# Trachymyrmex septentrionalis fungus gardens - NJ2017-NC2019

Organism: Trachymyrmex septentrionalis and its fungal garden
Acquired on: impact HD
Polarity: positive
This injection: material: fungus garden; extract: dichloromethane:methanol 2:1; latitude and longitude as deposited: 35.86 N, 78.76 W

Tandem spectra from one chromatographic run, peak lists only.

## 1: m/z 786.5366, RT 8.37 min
               m/e relative abundance
          124.0615                100
          607.3917                 33
          551.3279                 27
          495.2635                 22
          663.4556                 22
          608.3948                 14
          552.3293                 12
          125.0631                 11
          664.4553                 10
          496.2683                  7
          123.0658                  4
          439.2005                  4
          609.3950                  3
          553.3347                  3
          665.4614                  2
          122.0710                  2
          440.1986                  1

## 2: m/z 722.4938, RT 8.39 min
               m/e relative abundance
          685.4367                100
          686.4409                 30
          551.3272                 20
          495.2633                 18
          607.3907                 16
          663.4536                 11
          552.3298                  7
          608.3935                  7
          496.2667                  6
          664.4568                  5
          439.1984                  4
          609.3994                  2
          553.3328                  2
          703.4463                  1
          687.4428                  1
          497.2677                  1
          665.4590                  1
          440.2019                  1

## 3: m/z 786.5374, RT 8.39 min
               m/e relative abundance
          124.0615                100
          607.3893                 33
          551.3267                 31
          495.2620                 24
          663.4542                 23
          608.3965                 13
          664.4568                 12
          552.3299                 12
          125.0621                 10
          496.2668                  9
          609.4003                  3
          123.0666                  3
          439.1983                  3
          122.0699                  3
          553.3300                  2
          665.4686                  2
          440.2000                  2

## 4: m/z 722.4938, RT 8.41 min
               m/e relative abundance
          685.4373                100
          686.4410                 30
          551.3273                 25
          495.2632                 24
          607.3915                 20
          663.4541                 14
          608.3948                 10
          552.3302                  9
          496.2662                  8
          664.4588                  6
          439.1986                  5
          553.3351                  2
          609.3977                  2
          687.4441                  2
          497.2705                  1
          665.4615                  1
          440.2035                  1
          703.4450                  1

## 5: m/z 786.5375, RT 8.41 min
               m/e relative abundance
          124.0615                100
          551.3263                 36
          607.3903                 32
          663.4556                 25
          495.2634                 24
          664.4591                 14
          608.3961                 14
          552.3300                 11
          125.0624                 10
          496.2678                  8
          439.1965                  4
          609.3945                  4
          553.3334                  3
          123.0661                  3
          665.4634                  2
          122.0709                  2

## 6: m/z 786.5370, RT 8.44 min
               m/e relative abundance
          124.0616                100
          551.3279                 32
          607.3917                 31
          495.2625                 25
          663.4545                 22
          552.3305                 15
          608.3955                 14
          664.4611                 10
          125.0624                  9
          496.2669                  8
          439.1999                  4
          609.3978                  3
          123.0660                  3
          665.4570                  3
          553.3328                  3
          122.0709                  2
          497.2686                  1
          440.1989                  1

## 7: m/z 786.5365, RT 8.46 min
               m/e relative abundance
          124.0614                100
          607.3910                 31
          551.3276                 30
          495.2627                 27
          663.4547                 26
          664.4581                 14
          552.3308                 13
          608.3961                 13
          125.0629                  9
          496.2678                  8
          439.1992                  5
          123.0670                  3
          665.4604                  3
          609.3971                  2
          553.3309                  2
          497.2720                  2
          122.0701                  2
          440.2066                  2

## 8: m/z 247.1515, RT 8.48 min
               m/e relative abundance
          124.0609                100
          107.0314                 19
          148.0650                 16
          125.0632                  6
          165.0932                  5

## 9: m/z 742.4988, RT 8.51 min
               m/e relative abundance
          685.4368                100
          686.4418                 39
          495.2633                 38
          551.3284                 35
           80.0178                 34
          663.4539                 33
          607.3889                 28
           83.0295                 24
          552.3305                 12
          439.1946                 11
          664.4618                  8
          496.2700                  7
          687.4479                  6
          739.5355                  6
          553.3307                  5
           81.0208                  5
          685.3660                  5
          194.9884                  4
          739.5840                  4
          497.2648                  4
          609.3969                  4
          740.1140                  4

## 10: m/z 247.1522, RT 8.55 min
               m/e relative abundance
          124.0613                100
          148.0641                 34
          107.0323                 14
          125.0639                  9
          189.0961                  6
          165.0923                  6
          149.0675                  4
           83.0309                  3
           66.0020                  3

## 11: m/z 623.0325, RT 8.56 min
               m/e relative abundance
          623.0320                100
          540.0031                 95
          477.9855                 32
          558.0160                 31
          393.9661                 20
          475.9880                 19
          413.9704                 19
          415.9662                 15
          455.9860                 14
          620.7089                 10
          541.0069                  9
          351.9505                  9
          331.9453                  8
          373.9570                  6
          292.9123                  5
          291.9261                  5
          245.9203                  5
          329.9445                  5
          395.9608                  4
          289.9323                  4
          559.0153                  4
          125.9683                  4

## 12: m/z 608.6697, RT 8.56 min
               m/e relative abundance
          608.6697                100
          296.3189                 17
          352.3846                 14
          590.6644                  8
          133.0238                  4
          353.3897                  4
          297.3260                  3
          591.6668                  3
          606.3941                  3
          605.4190                  2
          606.5610                  2
          588.5432                  2
          300.3112                  2
          606.5080                  2
          605.4757                  2
          605.5284                  2
          267.1063                  2

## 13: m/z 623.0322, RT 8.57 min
               m/e relative abundance
          623.0310                100
          540.0053                 87
          477.9871                 32
          558.0118                 26
          475.9888                 20
          455.9792                 18
          393.9634                 15
          415.9656                 12
          331.9453                 12
          413.9716                 11
          620.7059                 10
          541.0058                  9
          289.9323                  8
          269.9229                  6
          351.9501                  6
          291.9308                  5
          391.9669                  5
          125.9667                  5
          395.9584                  5
          311.9397                  4
          457.9760                  4
          353.9479                  4
          287.9420                  4
          204.9582                  4
          478.9879                  4
          333.9407                  4
          290.9175                  3

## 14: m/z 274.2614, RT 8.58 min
               m/e relative abundance
          274.2618                100
          254.2303                 14
          256.2491                 12
          272.2492                  8
           88.0466                  7
          230.1292                  6
          106.0614                  6
          257.2545                  6
          230.2307                  5

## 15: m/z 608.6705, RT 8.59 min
               m/e relative abundance
          608.6708                100
          296.3197                 22
          352.3849                 18
          353.3889                  7
          133.0250                  6
          297.3214                  3
          590.6699                  3
          605.5079                  3
          591.6688                  2
          605.4322                  2
          338.3680                  2
          282.3043                  2
          356.3745                  2
          300.3118                  2
          324.3533                  1
          441.3584                  1
          592.6434                  1
          123.0153                  1
          331.1826                  1
          267.1109                  1
          591.2529                  1

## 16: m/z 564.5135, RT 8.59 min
               m/e relative abundance
          564.5122                100
          561.4962                  3
          282.2681                  3
          237.0961                  3
          311.2820                  3
          562.4958                  3
          142.1376                  3
          284.2813                  2
          168.1544                  2
          562.4451                  2
          135.0962                  2
          283.2502                  2
          312.3214                  2
          255.1401                  2

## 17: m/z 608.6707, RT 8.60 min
               m/e relative abundance
          608.6704                100
          352.3855                 22
          296.3196                 22
          590.6576                  9
          297.3257                  8
          133.0256                  6
          353.3894                  5
          591.6684                  4
          605.4160                  3
          606.4932                  2
          338.3726                  2
          300.3149                  2
          605.5144                  2
          324.3558                  1
          606.4233                  1
          209.0588                  1
          356.3817                  1
          253.0967                  1
          440.8293                  1

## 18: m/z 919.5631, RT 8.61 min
               m/e relative abundance
          919.5629                100
          578.2868                 34
          591.2581                 29
          622.2792                 28
          902.5567                 21
          901.5480                 17
          563.2662                 16
          604.2689                 15
          651.2869                 13
          623.2803                 12
          506.2690                 12
          592.2639                 11
          579.2938                 11
          536.2406                 11
          535.2294                 10
          564.2672                  9
          477.2590                  8
          903.5674                  8
          518.2285                  7
          677.3042                  7
          531.2388                  6
          609.2699                  6
          503.2376                  6
          520.2494                  6
          492.2446                  5
          476.2523                  5
          606.2841                  5
          534.2546                  5
          580.2936                  5
          491.2444                  5
          605.2631                  5
          519.2676                  5
          519.2350                  4
          678.3044                  4
          505.2586                  4
          562.2560                  4

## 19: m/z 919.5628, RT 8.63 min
               m/e relative abundance
          919.5639                100
          578.2886                 32
          591.2594                 30
          622.2785                 27
          902.5529                 16
          536.2377                 16
          563.2605                 14
          901.5550                 14
          506.2649                 13
          579.2915                 12
          535.2371                 11
          623.2809                 10
          677.3011                 10
          477.2589                 10
          903.5560                  8
          604.2687                  8
          507.2722                  7
          518.2282                  7
          592.2650                  7
          491.2417                  7
          503.2384                  7
          492.2419                  6
          549.2419                  6
          564.2670                  5
          531.2447                  5
          651.2843                  5
          504.2430                  5
          678.2956                  4
          610.2819                  4
          917.5699                  4
          605.2780                  4
          609.2645                  4
          476.2488                  4
          478.2751                  4
          559.2291                  4
          593.2722                  4

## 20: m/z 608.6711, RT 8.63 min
               m/e relative abundance
          608.6700                100
          296.3216                 22
          352.3852                 19
          133.0261                  8
          590.6610                  7
          353.3869                  5
          300.3123                  3
          591.6644                  3
          297.3244                  3
          606.5363                  2
          338.3755                  2
          606.5892                  2
          605.3827                  2
          356.3843                  2
          605.5029                  2
          437.1868                  2

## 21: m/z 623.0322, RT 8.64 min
               m/e relative abundance
          623.0335                100
          540.0057                 78
          477.9852                 28
          558.0176                 25
          393.9628                 17
          475.9900                 15
          620.7059                 14
          541.0063                 12
          413.9706                 11
          455.9825                 10
          415.9684                  7
          457.9809                  7
          329.9496                  6
          331.9466                  6
          289.9312                  6
          351.9536                  6
          311.9369                  5
          274.9203                  5
          290.9158                  5
          395.9610                  4
          478.9966                  4
          373.9570                  4
          391.9681                  4
          221.0980                  3

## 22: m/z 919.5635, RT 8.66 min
               m/e relative abundance
          919.5622                100
          591.2612                 60
          578.2905                 31
          901.5519                 29
          622.2802                 25
          592.2601                 20
          677.2997                 18
          902.5582                 17
          563.2614                 15
          536.2374                 13
          604.2675                 12
          535.2662                 10
          579.2918                 10
          564.2692                 10
          903.5568                  9
          549.2531                  9
          506.2600                  9
          623.2853                  9
          476.2532                  9
          477.2628                  9
          609.2688                  8
          518.2330                  8
          678.3042                  7
          651.2892                  7
          593.2742                  6
          559.2358                  6
          535.2328                  6
          503.2460                  6
          917.5502                  5
          531.2380                  5
          491.2407                  5
          504.2452                  5
          519.2728                  5
          478.2596                  5
          659.2829                  4
          507.2674                  4

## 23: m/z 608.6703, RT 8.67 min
               m/e relative abundance
          608.6707                100
          296.3200                 19
          352.3865                 18
          133.0248                 10
          590.6593                  7
          353.3849                  5
          297.3238                  5
          591.6631                  4
          605.3887                  3
          356.3772                  2
          605.4308                  2
          300.3218                  2
          606.5299                  2
          324.3524                  2
          605.5175                  1
          123.0153                  1
          408.4457                  1

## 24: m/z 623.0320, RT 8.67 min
               m/e relative abundance
          623.0336                100
          540.0062                 87
          477.9860                 37
          558.0135                 36
          620.7081                 31
          455.9862                 21
          393.9609                 20
          475.9875                 19
          331.9456                 11
          413.9718                 11
          457.9774                 10
          541.0069                  8
          289.9324                  7
          415.9677                  7
          353.9512                  6
          351.9536                  6
          290.9164                  6
          493.9990                  5
          291.9239                  5
          349.9559                  4
          621.4450                  4
          559.0157                  4
          373.9539                  4

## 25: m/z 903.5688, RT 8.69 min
               m/e relative abundance
          903.5687                100
          520.2452                 44
          606.2839                 40
          886.5599                 25
          607.2874                 18
          885.5560                 15
          521.2473                 15
          519.2370                 11
          887.5657                  9
          548.2736                  9
          492.2503                  8
          575.2684                  8
          593.2760                  8
          460.2184                  7
          635.2861                  7
          547.2721                  6
          901.5567                  5
          661.2999                  4
          576.2693                  4
          515.2426                  4
          533.2545                  4
          608.2888                  4
          522.2540                  4
          825.5320                  4
          591.2623                  3
          505.2254                  3
          888.5890                  3
          516.2451                  3
          594.2792                  3
          493.2564                  3
          461.2239                  3
          549.2799                  2
          592.2546                  2
          636.2867                  2
          703.3458                  2
          826.5432                  2

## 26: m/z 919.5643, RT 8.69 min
               m/e relative abundance
          919.5618                100
          591.2608                 51
          578.2885                 28
          592.2615                 26
          622.2814                 20
          677.2991                 17
          902.5519                 17
          901.5514                 14
          563.2628                 13
          579.2944                 12
          659.2881                 11
          531.2399                 10
          593.2630                 10
          506.2624                 10
          678.3068                 10
          536.2366                 10
          503.2465                  9
          518.2295                  9
          477.2614                  8
          604.2642                  7
          564.2758                  7
          903.5710                  6
          623.2793                  6
          491.2391                  6
          519.2413                  6
          559.2293                  5
          549.2576                  5
          535.2607                  5
          651.2930                  5
          476.2543                  5
          492.2456                  5
          610.2759                  4
          621.2781                  4
          550.2527                  4
          520.2413                  4
          521.2189                  4

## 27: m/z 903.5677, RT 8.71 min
               m/e relative abundance
          903.5685                100
          520.2455                 48
          606.2833                 47
          886.5629                 19
          521.2465                 19
          519.2355                 18
          607.2878                 17
          885.5567                 14
          492.2498                 12
          575.2642                 11
          460.2224                 11
          887.5649                 11
          548.2774                  8
          635.2859                  8
          593.2784                  7
          515.2416                  6
          608.2899                  6
          505.2231                  6
          493.2539                  5
          576.2719                  5
          461.2237                  5
          661.3081                  5
          888.5748                  5
          901.5492                  4
          549.2830                  4
          825.5350                  4
          547.2723                  4
          591.2637                  3
          636.2850                  3
          703.3510                  3
          605.2737                  3
          533.2534                  3
          594.2821                  3
          578.2870                  3
          592.2596                  2
          488.2105                  2

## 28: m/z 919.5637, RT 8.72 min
               m/e relative abundance
          919.5605                100
          591.2586                 93
          592.2604                 34
          578.2881                 27
          677.3018                 26
          622.2758                 25
          901.5515                 17
          563.2645                 16
          902.5605                 16
          477.2579                 13
          564.2651                 13
          678.3050                 13
          536.2410                 12
          531.2358                 11
          579.2957                 11
          518.2277                 11
          651.2828                 11
          659.2912                 10
          503.2431                 10
          604.2709                  8
          605.2733                  8
          506.2626                  8
          903.5540                  8
          609.2718                  8
          917.5677                  8
          535.2665                  7
          476.2481                  7
          559.2344                  6
          535.2314                  6
          679.3002                  5
          534.2638                  5
          547.2673                  5
          504.2453                  5
          476.2130                  5
          660.2999                  5
          575.2581                  5

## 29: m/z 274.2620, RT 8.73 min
               m/e relative abundance
          274.2621                100
          256.2494                 28
          106.0577                 10
          254.2309                 10
           88.0451                  9
          107.0634                  5

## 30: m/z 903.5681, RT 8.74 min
               m/e relative abundance
          903.5674                100
          520.2438                 53
          606.2837                 51
          607.2849                 22
          886.5632                 20
          519.2364                 19
          521.2482                 19
          885.5547                 16
          492.2509                 13
          460.2205                 13
          575.2631                 13
          887.5652                 11
          635.2865                 10
          593.2766                 10
          661.2999                  9
          505.2227                  9
          548.2753                  9
          515.2432                  6
          576.2669                  6
          461.2248                  5
          522.2505                  5
          608.2872                  5
          493.2523                  4
          594.2752                  4
          547.2661                  4
          533.2579                  4
          703.3524                  4
          516.2432                  3
          549.2793                  3
          591.2554                  3
          662.2993                  3
          888.5773                  3
          826.5471                  3
          592.2650                  3
          636.2900                  3
          459.2109                  3

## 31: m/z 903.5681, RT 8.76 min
               m/e relative abundance
          903.5672                100
          520.2444                 51
          606.2831                 46
          886.5621                 24
          575.2636                 20
          661.3018                 19
          607.2875                 18
          521.2486                 18
          519.2376                 17
          492.2499                 15
          885.5562                 14
          548.2767                 10
          635.2881                 10
          460.2202                 10
          593.2752                 10
          887.5669                  9
          515.2408                  8
          662.3068                  8
          505.2227                  7
          576.2676                  7
          493.2539                  5
          461.2239                  5
          547.2704                  5
          522.2471                  4
          549.2829                  4
          608.2904                  4
          459.2124                  4
          594.2822                  4
          825.5359                  3
          516.2493                  3
          703.3484                  3
          533.2485                  3
          605.2696                  3
          636.2885                  2
          473.2283                  2
          871.5421                  2

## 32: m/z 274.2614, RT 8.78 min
               m/e relative abundance
          274.2619                100
          254.2352                 21
          256.2470                 19
           88.0454                 11
          106.0582                  9
          212.2168                  7
          100.0453                  7
          230.2317                  7
          230.1219                  5

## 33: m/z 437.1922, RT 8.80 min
               m/e relative abundance
          437.1888                100
          396.4123                 17
          195.0822                 15
          163.0538                  9
          435.2681                  7
          435.2160                  6
          303.1102                  5
          179.0466                  5
          223.0841                  5

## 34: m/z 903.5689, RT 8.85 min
               m/e relative abundance
          903.5674                100
          520.2440                 55
          606.2834                 47
          661.3026                 35
          575.2648                 30
          886.5614                 20
          607.2867                 19
          521.2477                 19
          519.2371                 17
          492.2502                 13
          885.5580                 13
          662.3060                 13
          576.2692                 13
          460.2222                 12
          515.2413                 11
          635.2877                 10
          548.2761                 10
          593.2747                 10
          887.5681                 10
          461.2242                  6
          505.2218                  5
          547.2694                  5
          516.2435                  5
          493.2542                  5
          594.2795                  4
          522.2523                  4
          636.2874                  4
          663.3070                  4
          608.2910                  3
          459.2132                  3
          533.2551                  3
          549.2798                  3
          591.2630                  3
          660.2980                  3
          577.2733                  3
          703.3509                  2

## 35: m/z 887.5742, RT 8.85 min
               m/e relative abundance
          887.5737                100
          575.2667                  4
          885.5562                  3
          827.5516                  3
          591.2642                  2
          592.2667                  2
          828.5635                  2
          609.2732                  2
          576.2657                  2
          515.2438                  1
          593.2728                  1
          516.2423                  1
          533.2506                  1
          559.2310                  1
          549.2505                  1
          610.2775                  1
          459.2146                  1
          855.5392                  1
          594.2793                  1
          473.2246                  1
          811.5432                  1
          547.2731                  1
          809.5417                  1
          856.5710                  1
          487.2505                  1
          870.5777                  1
          548.2595                  1
          869.5486                  1

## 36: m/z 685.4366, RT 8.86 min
               m/e relative abundance
          685.4370                100
          666.6382                 13
          282.2661                 12
          300.2787                 10
          264.2560                  8
          359.0204                  8
          683.5853                  6
          667.6478                  6
          683.6255                  5
          648.6317                  4
          252.2533                  4
          683.5279                  4
          283.2782                  3
          683.4396                  3
          437.1909                  3
          237.0931                  3
           95.0573                  3
          123.0156                  3
          384.3798                  3
          265.2388                  3
          361.0142                  2

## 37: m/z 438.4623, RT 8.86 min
               m/e relative abundance
          438.4625                100
          396.4114                  6
          265.0917                  3
          397.4113                  2
           88.0463                  2
          209.0593                  2
          267.1055                  2
          233.1019                  2

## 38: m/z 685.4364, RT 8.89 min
               m/e relative abundance
          685.4374                100
          264.2542                 10
          666.6450                  9
          282.2658                  7
          667.6369                  6
          265.2406                  6
          283.2736                  5
          683.5770                  4
          300.2806                  4
          359.0198                  3
          429.0770                  3
          648.6236                  3
          683.4292                  3
          411.3538                  3
          299.0546                  3
          682.5808                  3
          207.0835                  2
          384.3860                  2
          682.2935                  2

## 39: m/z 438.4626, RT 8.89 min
               m/e relative abundance
          438.4613                100
          396.4130                  6
          303.1114                  3
          237.0973                  3
          380.4176                  3
          172.9998                  3
          100.0839                  2
          179.0873                  2
          179.0523                  2
          123.0174                  2
          114.1020                  2
          193.0618                  2

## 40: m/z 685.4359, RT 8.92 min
               m/e relative abundance
          685.4377                100
          282.2675                  7
          683.5914                  6
          666.6401                  6
          264.2541                  4
          181.0660                  4
          283.2715                  4
          437.1917                  4
          682.5605                  4
          265.2365                  4
          252.2556                  3
          667.6385                  3
          300.2791                  3
